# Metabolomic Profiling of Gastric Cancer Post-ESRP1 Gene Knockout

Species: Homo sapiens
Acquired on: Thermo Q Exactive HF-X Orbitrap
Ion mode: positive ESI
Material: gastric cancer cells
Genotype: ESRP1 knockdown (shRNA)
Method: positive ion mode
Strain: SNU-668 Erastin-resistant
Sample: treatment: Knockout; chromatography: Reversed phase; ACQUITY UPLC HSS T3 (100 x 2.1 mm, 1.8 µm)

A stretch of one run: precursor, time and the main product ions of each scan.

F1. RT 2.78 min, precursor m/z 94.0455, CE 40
strong (>30%): 62.024 71.030
medium (5-30%): 72.028
weak (<5%): 63.023 80.035 82.014

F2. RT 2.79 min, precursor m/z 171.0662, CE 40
strong (>30%): 87.994 125.112
medium (5-30%): 68.983 69.983 70.980 86.993 88.990 105.003 106.004 107.001 124.106 126.115 129.020 130.017

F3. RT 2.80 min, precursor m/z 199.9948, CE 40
strong (>30%): 154.041
medium (5-30%): 118.065 119.073 155.045

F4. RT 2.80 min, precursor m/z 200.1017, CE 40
strong (>30%): 154.041
medium (5-30%): 118.065 119.073 155.045

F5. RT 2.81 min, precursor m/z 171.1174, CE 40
strong (>30%): 125.112
medium (5-30%): 68.983 69.983 70.980 86.993 87.994 88.990 105.003 106.004 107.001 124.106 126.116 129.020 130.017

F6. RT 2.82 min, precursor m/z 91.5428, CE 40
strong (>30%): 65.039 73.047
medium (5-30%): 56.966 71.029 72.937 82.014

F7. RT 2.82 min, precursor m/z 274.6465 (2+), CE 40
strong (>30%): 56.050 61.011 70.066 86.097 104.053 112.087 150.058 197.439 208.955 241.636 268.141 381.226
medium (5-30%): 72.081 133.032

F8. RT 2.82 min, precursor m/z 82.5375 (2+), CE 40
strong (>30%): 62.024 71.030
medium (5-30%): 55.055 62.525 71.530 72.028 100.024
weak (<5%): 63.023 80.035

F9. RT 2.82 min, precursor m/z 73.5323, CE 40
strong (>30%): 55.055 62.024 71.030
medium (5-30%): 56.050 57.034 61.011 62.525 63.023 71.531 72.029
weak (<5%): 56.058

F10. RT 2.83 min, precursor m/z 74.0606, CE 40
strong (>30%): 71.030 74.060
medium (5-30%): 62.024 71.530 72.029
weak (<5%): 56.050 56.965 57.034 62.525 63.023

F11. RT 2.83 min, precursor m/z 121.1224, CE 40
strong (>30%): 65.039 91.055 93.070 94.074 103.055 104.058

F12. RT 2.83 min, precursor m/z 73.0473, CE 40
strong (>30%): 55.055 62.024 71.030 73.047
medium (5-30%): 56.050 61.011 62.525 71.530

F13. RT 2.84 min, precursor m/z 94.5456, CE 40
strong (>30%): 62.024 71.030
medium (5-30%): 63.023 72.028 80.035 82.014

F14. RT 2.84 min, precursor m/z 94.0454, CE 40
strong (>30%): 62.024 71.030
medium (5-30%): 72.028 82.014
weak (<5%): 63.023

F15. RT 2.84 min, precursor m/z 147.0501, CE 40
strong (>30%): 68.982 86.993 91.054 105.003 115.883 119.068 119.086

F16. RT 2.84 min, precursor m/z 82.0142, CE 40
strong (>30%): 62.024 71.030
medium (5-30%): 55.055 82.014

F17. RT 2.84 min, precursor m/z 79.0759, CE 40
strong (>30%): 53.039 63.998
medium (5-30%): 51.024 52.627 53.003 56.965 60.987 61.011 77.039

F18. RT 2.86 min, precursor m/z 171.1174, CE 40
strong (>30%): 87.994 88.990 106.004 125.112
medium (5-30%): 68.983 69.983 70.980 86.993 105.004 107.001 124.106 129.020 130.017 148.052

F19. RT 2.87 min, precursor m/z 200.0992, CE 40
strong (>30%): 154.041
medium (5-30%): 118.065 119.073 155.045

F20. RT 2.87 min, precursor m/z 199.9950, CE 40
strong (>30%): 154.041
medium (5-30%): 118.065 119.073 155.045

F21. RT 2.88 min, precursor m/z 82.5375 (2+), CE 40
strong (>30%): 62.024 71.030
medium (5-30%): 55.055 62.525 63.023 71.530 72.028 100.025

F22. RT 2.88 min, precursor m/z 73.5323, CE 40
strong (>30%): 55.055 62.024 71.030
medium (5-30%): 56.050 61.011 62.525 63.023 71.530 72.028
weak (<5%): 56.058

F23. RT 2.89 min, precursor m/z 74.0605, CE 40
strong (>30%): 71.030 74.060
medium (5-30%): 62.024 71.530 72.028
weak (<5%): 56.050 57.034 62.525 63.023

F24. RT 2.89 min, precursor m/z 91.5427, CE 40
strong (>30%): 65.039 73.047
medium (5-30%): 56.965 71.029 72.937 74.047 82.014 83.015

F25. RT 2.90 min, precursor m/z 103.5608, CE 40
strong (>30%): 71.030
medium (5-30%): 53.039 58.066 60.082 62.024 72.029 77.039 82.014 84.960 95.050 100.024
weak (<5%): 86.994 101.025

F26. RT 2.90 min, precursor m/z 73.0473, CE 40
strong (>30%): 55.055 62.024 71.030 73.047
medium (5-30%): 56.050 61.011 71.530
weak (<5%): 55.018 56.058

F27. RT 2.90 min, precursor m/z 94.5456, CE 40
strong (>30%): 62.024 71.030
medium (5-30%): 63.023 72.028 82.014
weak (<5%): 67.055

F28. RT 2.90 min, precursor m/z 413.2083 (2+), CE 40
strong (>30%): 70.066 110.071 156.076 276.663
medium (5-30%): 60.045 72.081 84.044 84.081 86.096 102.056 127.087 136.061 155.082 305.172

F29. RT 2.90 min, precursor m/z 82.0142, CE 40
strong (>30%): 62.024 71.030
medium (5-30%): 55.055 82.014

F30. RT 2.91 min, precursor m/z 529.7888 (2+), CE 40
strong (>30%): 84.045 84.081 86.097 129.102 130.049 147.076 258.108 473.248 529.791
medium (5-30%): 102.055 211.145 241.081 464.240 473.750

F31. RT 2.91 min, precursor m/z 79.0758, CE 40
strong (>30%): 53.039 63.998
medium (5-30%): 51.024 51.720 53.003 56.965 60.987 61.011 77.039

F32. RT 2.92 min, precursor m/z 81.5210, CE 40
strong (>30%): 62.024 71.030
medium (5-30%): 79.055

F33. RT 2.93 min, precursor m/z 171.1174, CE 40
strong (>30%): 87.994 88.990 106.004 107.001 125.112
medium (5-30%): 68.983 69.983 70.980 86.993 105.004 111.010 124.106 129.020 130.017

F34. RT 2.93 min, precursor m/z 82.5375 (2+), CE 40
strong (>30%): 62.024 71.030
medium (5-30%): 55.055 62.525 63.023 71.530 72.028 100.024

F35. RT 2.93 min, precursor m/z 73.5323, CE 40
strong (>30%): 62.024 71.030
medium (5-30%): 55.055 56.050 61.011 62.525 63.023 71.530 72.028

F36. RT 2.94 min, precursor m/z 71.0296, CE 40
strong (>30%): 55.055 62.025 71.030
medium (5-30%): 53.003 55.019 56.050 57.058 63.023
weak (<5%): 58.738 68.148

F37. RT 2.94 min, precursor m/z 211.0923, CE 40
strong (>30%): 68.983 70.066 82.014 86.994 91.056 105.003 110.009 128.020 147.050 165.089 175.865 194.118

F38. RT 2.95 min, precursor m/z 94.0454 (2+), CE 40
strong (>30%): 62.024 71.030
medium (5-30%): 62.525 63.023 71.530 72.028 82.014 100.025

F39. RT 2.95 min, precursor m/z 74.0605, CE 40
strong (>30%): 71.030 74.060
medium (5-30%): 57.034 62.024 71.530 72.028
weak (<5%): 56.050 56.965 62.525 63.023

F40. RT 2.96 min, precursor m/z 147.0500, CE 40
strong (>30%): 86.993 91.055 105.004 119.051 119.068 119.085

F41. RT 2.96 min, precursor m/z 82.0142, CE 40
strong (>30%): 62.024 71.029
medium (5-30%): 55.055 82.014
weak (<5%): 80.034

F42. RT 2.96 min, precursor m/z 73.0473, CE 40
strong (>30%): 55.055 62.024 71.030 73.047
medium (5-30%): 56.050 61.011 62.525 71.530

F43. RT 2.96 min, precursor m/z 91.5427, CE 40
strong (>30%): 65.039 73.047
medium (5-30%): 56.965 62.025 71.029 72.938 74.047 82.014
weak (<5%): 66.022 84.012

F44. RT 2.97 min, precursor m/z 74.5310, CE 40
strong (>30%): 56.050 57.034 62.525 71.530 72.028
medium (5-30%): 56.058 56.965 58.029 63.023 71.030

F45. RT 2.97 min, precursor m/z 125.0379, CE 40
strong (>30%): 84.960
medium (5-30%): 63.919 80.072 84.011 97.095 102.022 102.971 105.067 106.074 107.079 108.044 108.085
weak (<5%): 65.920

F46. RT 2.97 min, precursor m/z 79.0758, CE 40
strong (>30%): 53.039
medium (5-30%): 51.023 53.003 56.965 60.987 61.011 63.998 77.039

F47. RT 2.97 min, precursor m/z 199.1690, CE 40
strong (>30%): 154.042
medium (5-30%): 118.065 119.073

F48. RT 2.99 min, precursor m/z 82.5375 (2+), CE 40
strong (>30%): 62.024 71.030
medium (5-30%): 55.055 62.525 63.023 71.530 72.028 100.025
weak (<5%): 80.035

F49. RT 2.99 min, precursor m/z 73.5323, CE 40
strong (>30%): 62.024 71.030
medium (5-30%): 55.055 56.050 61.011 62.525 71.530 72.028
weak (<5%): 57.034 63.023

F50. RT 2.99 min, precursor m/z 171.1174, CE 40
strong (>30%): 69.983 70.980 87.994 88.990 106.004 107.001 125.112
medium (5-30%): 68.983 86.993 105.003 111.010 124.106 129.020 130.017

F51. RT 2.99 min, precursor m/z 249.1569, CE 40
strong (>30%): 161.096 249.156
medium (5-30%): 118.078 133.063 137.045 150.066 162.098 176.119
weak (<5%): 70.065 119.082 160.123

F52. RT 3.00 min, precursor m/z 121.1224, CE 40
strong (>30%): 65.039 79.054 91.054 93.070 103.054 104.057 107.072

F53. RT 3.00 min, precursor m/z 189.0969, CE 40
strong (>30%): 68.983 86.993 105.003
medium (5-30%): 69.984 87.994 106.004 119.069 123.014 145.084 147.051 148.051 165.060
weak (<5%): 146.060

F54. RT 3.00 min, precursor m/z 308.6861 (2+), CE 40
strong (>30%): 70.065 76.022 84.045 84.081 86.097 129.102 179.048 197.130
medium (5-30%): 129.066 209.095 226.117 268.025 357.204 452.262

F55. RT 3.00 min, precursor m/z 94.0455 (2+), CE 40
strong (>30%): 62.024 71.030
medium (5-30%): 62.525 63.023 71.530 72.028 82.014 100.024
weak (<5%): 80.035

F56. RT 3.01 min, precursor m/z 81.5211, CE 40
strong (>30%): 62.024 71.030
medium (5-30%): 79.055

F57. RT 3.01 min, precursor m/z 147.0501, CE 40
strong (>30%): 64.056 68.983 86.993 91.055 105.003 105.070 119.068

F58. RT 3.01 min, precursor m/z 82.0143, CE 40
strong (>30%): 62.024 71.030
medium (5-30%): 55.055 82.014

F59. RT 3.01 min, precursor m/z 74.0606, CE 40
strong (>30%): 71.030 74.060
medium (5-30%): 62.024 71.530 72.028
weak (<5%): 56.050 57.034 62.525 63.023

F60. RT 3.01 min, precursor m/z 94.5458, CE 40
strong (>30%): 62.024 71.030
medium (5-30%): 63.023 72.028 82.014
